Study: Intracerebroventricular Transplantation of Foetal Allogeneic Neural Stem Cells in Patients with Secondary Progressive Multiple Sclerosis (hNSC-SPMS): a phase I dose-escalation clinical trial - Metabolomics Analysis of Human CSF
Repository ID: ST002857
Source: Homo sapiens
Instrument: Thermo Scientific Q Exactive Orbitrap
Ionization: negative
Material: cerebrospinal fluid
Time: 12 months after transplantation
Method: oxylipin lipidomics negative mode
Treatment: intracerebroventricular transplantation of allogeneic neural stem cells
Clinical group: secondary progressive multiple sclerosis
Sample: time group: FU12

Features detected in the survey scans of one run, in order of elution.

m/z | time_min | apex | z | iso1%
225.1603 | 6.79 | 2.1e4 | - | -
202.0729 | 6.81 | 2.6e4 | - | -
253.1194 | 6.82 | 2.6e4 | - | -
169.0395 | 6.82 | 2.1e4 | - | -
148.0585 | 6.84 | 2.3e4 | - | -
224.0312 | 6.85 | 6.8e4 | - | -
192.0850 | 6.86 | 2.1e4 | - | -
267.1352 | 6.86 | 2.0e4 | - | -
225.1604 | 6.87 | 2.6e4 | - | -
211.0730 | 6.87 | 2.5e4 | - | -
242.0935 | 6.87 | 2.3e4 | - | -
215.0822 | 6.87 | 2.4e4 | - | -
122.0110 | 6.87 | 2.3e4 | - | -
191.1011 | 6.88 | 2.2e4 | - | -
253.1193 | 6.89 | 2.5e4 | - | -
189.0411 | 6.89 | 2.4e4 | - | -
223.3759 | 6.89 | 2.1e4 | - | -
214.1085 | 6.90 | 2.2e4 | - | -
214.0617 | 6.91 | 2.5e4 | - | -
128.0116 | 6.91 | 2.2e4 | - | -
193.0725 | 6.93 | 2.2e4 | - | -
212.1036 | 6.94 | 2.4e4 | - | -
258.1355 | 6.94 | 2.4e4 | - | -
262.1197 | 6.95 | 2.2e4 | - | -
115.0136 | 6.97 | 2.7e4 | - | -
187.9411 | 6.97 | 2.4e4 | - | -
